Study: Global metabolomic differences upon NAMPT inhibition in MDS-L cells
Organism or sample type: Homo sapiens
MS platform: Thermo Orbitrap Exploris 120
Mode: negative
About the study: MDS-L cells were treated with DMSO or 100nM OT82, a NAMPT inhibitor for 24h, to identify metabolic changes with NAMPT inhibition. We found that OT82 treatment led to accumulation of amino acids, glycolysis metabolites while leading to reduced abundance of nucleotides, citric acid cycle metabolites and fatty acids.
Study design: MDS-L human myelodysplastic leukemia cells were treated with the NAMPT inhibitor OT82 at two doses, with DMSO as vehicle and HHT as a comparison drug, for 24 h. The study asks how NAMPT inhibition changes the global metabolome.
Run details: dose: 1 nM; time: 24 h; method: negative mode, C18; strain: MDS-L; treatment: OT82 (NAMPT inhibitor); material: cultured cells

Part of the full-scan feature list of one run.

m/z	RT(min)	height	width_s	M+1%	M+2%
606.941	0.86	1.4e5	3	-	-
418.974	0.86	1.3e5	5	-	-
682.916	0.86	1.2e5	2	-	-
614.928	0.86	1.0e5	2	-	-
698.947	0.86	1.0e5	2	-	-
674.929	0.86	9.1e4	2	-	-
524.938	0.86	9.0e4	2	-	-
716.913	0.86	7.1e4	2	-	-
592.926	0.86	6.7e4	1	-	-
510.923	0.86	5.4e4	2	-	-
426.961	0.86	3.8e5	4	-	-
576.952	0.86	2.7e5	7	-	-
346.974	0.86	2.0e5	2	-	-
518.967	0.86	2.0e5	3	-	-
185.043	0.86	1.9e5	8	-	-
548.957	0.86	1.8e5	7	-	-
598.955	0.86	1.8e5	6	-	-
696.931	0.86	1.3e5	1	-	-
466.954	0.86	1.2e5	2	-	-
402.974	0.86	1.2e5	4	-	-
536.933	0.86	1.0e5	2	-	-
566.923	0.86	6.9e4	2	-	-
139.038	0.86	6.3e4	1	-	-
414.961	0.86	5.1e4	2	-	-
552.907	0.86	4.4e4	2	-	-
450.980	0.87	3.4e5	5	-	-
314.969	0.87	3.2e5	4	-	-
368.977	0.87	2.9e5	3	-	-
298.932	0.87	1.3e5	4	-	-
638.947	0.87	1.2e5	3	-	-
382.956	0.87	1.2e5	4	-	-
266.963	0.87	1.1e5	2	-	-
508.939	0.87	9.6e4	2	-	-
255.107	0.87	8.8e4	2	-	-
458.967	0.87	7.8e4	1	-	-
622.915	0.87	7.3e4	1	-	-
388.958	0.87	6.7e4	1	-	-
480.933	0.87	6.5e4	1	-	-
590.942	0.87	6.0e4	1	-	-
646.934	0.87	5.4e4	2	-	-
556.944	0.87	5.3e4	2	-	-
442.935	0.87	4.3e4	2	-	-
254.926	0.87	3.9e4	4	-	-
102.957	0.87	2.8e5	5	-	-
344.958	0.87	2.5e5	3	-	-
262.955	0.87	2.5e5	5	-	-
412.946	0.87	1.5e5	2	-	-
436.964	0.87	1.4e5	4	-	-
434.948	0.87	1.1e5	3	-	-
454.930	0.87	1.1e5	3	-	-
534.941	0.87	1.1e5	3	-	-
516.952	0.87	9.4e4	3	-	-
584.939	0.87	8.9e4	2	-	-
402.917	0.87	8.2e4	3	-	-
452.938	0.87	7.7e4	2	-	-
171.027	0.87	7.0e4	2	-	-
600.913	0.87	6.5e4	2	-	-
426.935	0.87	5.9e4	2	-	-
398.930	0.87	4.8e4	3	-	-
450.922	0.87	4.6e4	3	-	-
386.943	0.88	1.5e5	4	-	-
320.971	0.88	1.5e5	4	-	-
384.951	0.88	9.3e4	4	-	-
372.927	0.88	7.4e4	4	-	-
71.014	0.88	5.7e4	2	-	-
100.934	0.88	4.7e4	3	-	-
524.913	0.88	4.3e4	2	-	-
410.904	0.88	3.4e4	5	-	-
286.974	0.88	2.9e5	4	-	-
330.943	0.88	1.0e5	4	-	-
448.922	0.88	5.2e4	2	-	-
426.022	0.88	3.3e4	5	-	-
130.944	0.88	3.3e4	2	-	-
306.898	0.88	3.1e4	2	-	-
232.966	0.88	3.7e5	5	-	-
272.958	0.88	1.6e5	4	-	-
354.961	0.88	1.4e5	4	-	-
97.041	0.88	9.2e4	5	-	-
300.953	0.88	7.3e4	5	-	-
338.930	0.88	6.7e4	3	-	-
218.950	0.88	6.2e4	5	-	-
420.933	0.88	5.2e4	3	-	-
344.932	0.88	5.1e4	4	-	-
286.916	0.88	4.9e4	6	-	-
152.978	0.88	4.3e4	7	-	-
474.941	0.88	3.3e4	3	-	-
79.018	0.88	3.0e4	5	-	-
488.920	0.88	2.9e4	2	-	-
304.940	0.89	1.6e5	4	-	-
352.945	0.89	9.6e4	4	-	-
258.913	0.89	6.6e4	5	-	-
502.936	0.89	6.5e4	3	-	-
224.934	0.89	6.4e4	4	-	-
320.914	0.89	5.9e4	3	-	-
208.935	0.89	5.7e4	1	-	-
172.958	0.89	5.1e4	2	-	-
392.938	0.89	5.1e4	4	-	-
412.920	0.89	4.2e4	2	-	-
326.909	0.89	3.5e4	3	-	-
522.918	0.89	3.2e4	2	-	-
442.909	0.89	3.1e4	3	-	-
146.963	0.89	3.1e4	46	-	-
222.937	0.89	1.8e5	5	-	-
180.067	0.89	1.7e5	2	-	-
317.977	0.89	1.3e5	29	-	-
94.981	0.89	9.9e4	22	-	-
252.083	0.89	6.9e4	4	-	-
114.980	0.89	6.6e4	5	-	-
156.965	0.89	5.7e4	5	-	-
176.984	0.89	5.7e4	7	-	-
215.033	0.89	4.6e4	2	-	-
186.939	0.89	3.8e4	6	-	-
306.937	0.89	3.7e4	3	-	-
117.021	0.89	3.4e4	17	-	-
248.939	0.90	1.2e5	5	-	-
302.948	0.90	1.0e5	4	-	-
190.955	0.90	1.0e5	6	-	-
220.945	0.90	9.8e4	6	-	-
270.942	0.90	9.8e4	6	-	-
104.954	0.90	8.6e4	5	-	-
170.080	0.90	8.5e4	2	-	-
188.046	0.90	6.4e4	2	-	-
290.924	0.90	6.3e4	5	-	-
164.978	0.90	5.6e4	5	-	-
160.936	0.90	5.1e4	2	-	-
310.935	0.90	5.1e4	4	-	-
518.910	0.90	4.1e4	3	-	-
340.945	0.90	3.6e4	4	-	-
227.074	0.90	3.1e4	53	-	-
328.901	0.90	3.0e4	4	-	-
428.894	0.90	2.8e4	2	-	-
182.989	0.90	9.4e4	6	-	-
368.919	0.90	4.7e4	4	-	-
288.932	0.90	4.5e4	5	-	-
188.939	0.90	4.0e4	5	-	-
74.962	0.91	1.4e5	8	-	-
92.928	0.91	1.3e5	2	-	-
100.986	0.91	1.2e5	7	-	-
262.929	0.91	8.1e4	5	-	-
118.952	0.91	6.8e4	9	-	-
244.963	0.91	3.7e4	4	-	-
220.914	0.91	2.8e4	4	-	-
238.911	0.91	5.3e4	6	-	-
284.916	0.91	4.3e4	5	-	-
311.981	0.91	3.4e4	12	-	-
162.960	0.92	8.6e4	5	-	-
208.921	0.92	4.6e4	6	-	-
240.947	0.92	5.9e4	5	-	-
256.927	0.92	3.6e4	5	-	-
180.926	0.92	6.5e4	6	-	-
228.932	0.92	4.7e4	5	-	-
156.925	0.92	3.3e4	9	-	-
154.928	0.93	8.5e4	11	-	-
136.962	0.93	6.0e4	8	-	-
76.959	0.93	4.7e4	9	-	-
177.968	0.95	1.2e5	5	-	-
121.030	0.95	1.1e5	2	-	-
216.928	0.95	4.9e4	12	-	-
98.967	0.95	3.1e4	14	-	-
94.925	0.95	1.3e5	10	-	-
194.947	0.96	2.8e4	15	-	-
97.041	0.97	1.0e5	7	-	-
118.016	0.97	3.4e4	15	-	-
129.056	0.97	1.4e5	7	10	-
121.030	0.99	1.2e5	1	-	-
102.957	0.99	1.1e5	11	-	-
195.906	1.00	4.8e4	13	-	-
127.040	1.00	3.5e4	9	-	-
209.046	1.00	2.7e4	2	-	-
176.984	1.00	3.9e4	9	-	-
129.056	1.01	1.9e5	5	8	-
249.985	1.01	3.2e4	48	-	-
194.906	1.01	3.1e5	14	-	-
136.892	1.01	1.4e5	15	-	-
96.960	1.01	1.0e5	10	-	-
92.928	1.02	1.8e5	12	-	-
127.040	1.02	2.9e4	1	-	-
120.032	1.03	1.3e5	14	-	-
307.112	1.03	1.3e5	3	16	-
174.947	1.04	4.3e4	31	-	-
109.041	1.04	8.2e4	11	-	-
136.052	1.04	3.3e4	7	-	-
135.895	1.05	4.8e4	12	-	-
178.051	1.06	2.7e4	5	-	-
109.041	1.09	8.4e4	1	-	-
110.036	1.09	3.3e4	43	-	-
283.029	1.09	4.2e4	13	-	-
96.009	1.09	4.1e4	54	-	-
187.010	1.10	1.7e5	11	-	-
172.994	1.10	2.7e4	12	-	-
211.929	1.10	4.3e4	48	-	-
87.009	1.11	7.7e4	2	-	-
124.040	1.11	7.0e4	7	-	-
159.015	1.11	3.2e4	12	-	-
202.029	1.11	3.0e4	9	-	-
121.030	1.12	1.0e5	7	-	-
203.023	1.12	6.3e4	12	-	-
162.893	1.12	4.4e4	41	-	-
91.030	1.12	4.1e4	53	-	-
96.960	1.12	1.1e5	7	-	-
